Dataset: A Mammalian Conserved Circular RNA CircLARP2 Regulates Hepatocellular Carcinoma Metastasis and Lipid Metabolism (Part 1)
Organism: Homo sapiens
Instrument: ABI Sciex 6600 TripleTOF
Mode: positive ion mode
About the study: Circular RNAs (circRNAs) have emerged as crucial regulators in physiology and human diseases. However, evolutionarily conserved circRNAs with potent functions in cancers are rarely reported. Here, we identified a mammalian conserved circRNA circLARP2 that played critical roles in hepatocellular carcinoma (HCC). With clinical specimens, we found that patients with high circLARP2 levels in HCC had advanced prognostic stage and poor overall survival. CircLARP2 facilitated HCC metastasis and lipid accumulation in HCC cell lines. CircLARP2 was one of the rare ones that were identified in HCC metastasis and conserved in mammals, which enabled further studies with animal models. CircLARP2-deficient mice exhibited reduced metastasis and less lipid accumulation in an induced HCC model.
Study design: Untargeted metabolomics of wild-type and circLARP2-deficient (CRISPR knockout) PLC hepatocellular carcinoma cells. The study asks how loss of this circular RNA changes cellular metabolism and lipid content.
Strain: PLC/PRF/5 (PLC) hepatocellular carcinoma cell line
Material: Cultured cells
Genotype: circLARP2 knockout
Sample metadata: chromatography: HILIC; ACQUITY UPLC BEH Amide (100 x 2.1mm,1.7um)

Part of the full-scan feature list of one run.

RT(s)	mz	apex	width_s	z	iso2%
48	205.068	9.6e6	3	-	-
48	256.820	2.8e6	4	-	-
48	242.099	2.5e6	4	-	-
48	254.823	2.3e6	4	-	-
49	298.096	1.7e7	3	-	-
49	210.133	1.4e7	3	-	-
49	243.182	1.8e6	4	-	-
49	485.357	1.7e6	6	-	-
50	232.115	2.0e7	3	-	-
50	232.154	1.5e7	6	1	-
50	265.111	1.4e7	6	1	4
50	246.169	6.2e6	6	1	-
50	260.052	4.5e6	3	-	-
50	230.124	4.0e6	5	-	-
50	285.105	4.0e6	4	-	-
50	206.893	3.3e6	3	-	-
50	262.090	3.3e6	4	-	-
51	226.044	2.4e7	5	1	-
51	280.091	2.4e7	5	-	-
51	249.060	2.2e7	4	1	-
51	258.109	1.6e7	8	1	-
51	216.922	1.5e7	4	-	-
51	205.097	1.2e7	8	1	-
51	223.141	7.9e6	4	-	-
51	206.039	6.9e6	3	1	-
51	218.919	5.4e6	3	-	-
51	316.211	5.0e6	5	-	-
51	232.896	4.5e6	4	-	-
51	294.938	4.3e6	4	-	-
51	362.019	4.2e6	4	-	-
51	221.018	2.7e6	4	-	-
51	352.896	2.2e6	3	-	-
51	285.094	1.8e6	5	-	-
52	242.925	1.0e7	4	-	-
52	312.040	1.0e7	3	-	-
52	362.925	4.0e6	3	-	-
52	346.024	3.9e6	4	-	-
52	265.034	3.4e6	5	-	-
52	430.912	3.4e6	3	-	-
52	242.018	2.5e6	6	-	-
52	310.912	2.5e6	4	-	-
52	385.035	2.4e6	3	-	-
52	498.900	2.3e6	2	-	-
52	298.024	2.2e6	3	-	-
52	300.003	2.2e6	3	-	-
52	446.887	2.1e6	3	-	-
52	348.079	2.0e6	3	-	-
52	202.086	1.1e7	5	1	-
52	219.112	7.5e6	5	1	-
52	226.023	4.1e6	5	-	-
52	328.014	2.6e6	4	-	-
52	378.899	2.5e6	3	-	-
52	431.113	2.3e6	3	-	-
52	205.131	2.2e6	4	-	-
52	599.388	2.1e6	6	-	-
53	284.219	2.5e6	4	-	-
53	279.204	2.1e6	3	-	-
54	306.263	1.4e7	6	1	-
54	296.065	7.6e6	7	-	-
54	239.088	5.8e6	4	-	-
54	367.131	2.9e6	6	-	-
54	344.142	2.7e6	7	-	-
54	259.151	1.7e6	3	-	-
55	431.094	5.0e6	5	1	-
55	269.200	3.5e6	5	-	-
55	252.092	3.5e6	8	-	-
55	200.200	2.7e6	5	-	-
55	295.177	2.4e6	5	-	-
55	255.062	2.3e6	3	-	-
56	430.242	4.3e6	5	-	-
56	320.279	2.0e6	5	-	-
56	217.106	1.7e6	9	-	-
58	334.294	1.9e7	7	1	-
58	228.232	9.2e6	6	1	-
58	266.151	4.0e6	6	-	-
58	328.224	2.5e6	5	-	-
59	312.250	7.3e6	5	-	-
59	273.090	5.6e6	6	-	-
59	356.276	3.2e6	4	-	-
59	250.177	2.0e6	7	-	-
60	202.216	6.4e6	5	-	-
60	228.195	4.6e6	6	-	-
60	241.133	2.7e6	9	-	-
61	477.379	2.2e7	5	1	-
61	211.122	1.9e7	6	1	-
61	463.363	7.2e6	5	1	-
61	421.316	6.9e6	5	1	-
61	350.208	2.9e6	6	-	-
62	436.316	1.5e7	6	1	-
62	393.285	1.0e7	6	1	-
62	453.166	5.8e6	5	-	-
62	260.258	2.9e6	4	-	-
63	460.268	1.1e7	5	1	-
63	415.210	8.8e6	6	1	-
63	449.348	6.9e6	6	1	-
63	348.310	6.6e6	6	-	-
63	450.378	3.1e6	4	-	-
63	238.092	3.4e6	3	-	-
66	320.306	2.0e7	5	-	-
66	385.311	9.7e6	4	-	-
66	400.281	3.7e6	6	-	-
66	291.242	3.5e6	4	-	-
66	406.351	2.1e7	7	1	-
66	300.289	1.3e7	6	-	-
66	217.979	5.5e6	4	-	-
66	428.333	4.8e6	5	-	-
66	359.182	4.3e6	4	-	-
68	296.255	1.3e7	5	1	-
68	341.285	7.3e6	4	-	-
68	303.172	6.8e6	5	-	-
68	344.279	5.6e6	6	-	-
68	445.255	4.3e6	5	-	-
69	246.151	3.4e6	2	-	-
69	217.977	4.2e6	6	-	-
70	258.278	4.2e6	4	-	-
71	445.255	2.6e6	5	-	-
71	244.263	1.4e7	9	-	-
71	209.095	2.0e6	4	-	-
71	214.252	2.0e6	4	-	-
71	213.113	1.8e6	7	-	-
71	200.237	2.7e6	6	-	-
71	334.213	1.8e6	5	-	-
73	318.239	5.8e6	6	-	-
73	278.247	3.8e6	6	1	-
73	332.315	3.1e6	6	-	-
73	245.266	1.9e6	7	-	-
73	304.299	1.1e7	6	1	-
73	286.310	7.8e6	6	1	-
73	363.278	3.9e6	5	1	-
73	370.294	3.1e6	7	1	-
75	272.257	2.9e7	5	1	-
76	254.247	2.4e7	6	1	-
78	542.323	3.0e6	8	1	-
79	412.338	9.9e6	7	1	-
79	434.383	6.9e6	7	1	-
79	304.284	4.8e6	7	1	-
79	664.460	2.6e6	7	1	-
79	328.320	2.4e6	9	-	-
79	708.486	1.8e6	8	-	-
81	320.255	1.8e7	8	1	-
81	280.263	1.7e7	9	1	-
81	284.294	1.5e7	8	1	-
81	343.331	4.9e6	7	1	-
81	324.286	4.5e6	8	-	-
81	290.283	3.7e6	6	-	-
81	336.229	3.5e6	6	1	-
81	263.236	2.8e6	7	1	-
81	279.231	2.7e6	16	-	-
81	341.315	1.8e6	8	-	-
82	368.312	1.5e7	9	1	-
82	621.438	1.7e6	8	-	-
82	620.435	2.0e6	8	-	-
83	576.408	2.4e6	8	-	-
84	369.346	2.1e6	8	-	-
84	532.383	2.0e6	7	-	-
84	390.108	1.7e6	8	-	-
85	468.307	1.4e7	7	1	-
85	286.273	2.9e6	8	-	-
86	258.278	2.4e7	6	1	-
86	279.158	1.6e7	6	1	-
86	301.140	1.4e7	6	1	-
86	209.080	3.1e6	6	-	-
86	485.289	2.6e6	7	1	-
86	324.216	2.3e6	6	-	-
86	507.270	1.9e6	5	-	-
87	445.255	7.2e6	9	1	-
87	530.346	4.1e6	8	1	-
87	596.333	3.6e6	7	1	-
88	398.325	1.9e7	8	1	-
88	237.138	1.3e7	5	1	-
88	516.305	5.3e6	8	1	-
88	590.320	3.6e6	7	1	-
88	522.318	3.3e6	7	1	-
88	200.200	3.3e6	6	-	-
88	268.263	2.6e6	11	1	-
88	385.273	2.2e6	6	-	-
88	242.284	1.8e6	6	-	-
89	318.299	1.2e7	8	-	-
89	272.294	4.7e6	13	1	-
89	228.268	3.5e6	7	-	-
89	358.979	2.9e6	7	-	-
89	360.977	2.0e6	7	-	-
90	526.292	1.7e7	7	1	6
90	554.286	3.5e6	7	1	-
90	548.274	3.0e6	7	1	-
90	572.333	2.9e6	8	1	-
90	452.312	2.3e6	9	1	-
90	570.256	2.3e6	7	1	-
90	360.346	1.7e6	8	1	-
91	544.338	1.7e7	9	1	6
91	443.239	2.1e6	9	1	-
91	511.251	2.1e6	9	-	-
91	566.320	2.0e6	9	1	-
92	314.341	2.3e6	14	-	-
93	495.257	9.0e6	9	1	-
93	332.330	4.4e6	9	1	-
93	310.158	2.1e6	6	1	-
93	273.090	2.0e6	7	1	-
93	678.477	1.9e6	10	1	15
93	452.276	1.7e6	10	1	-
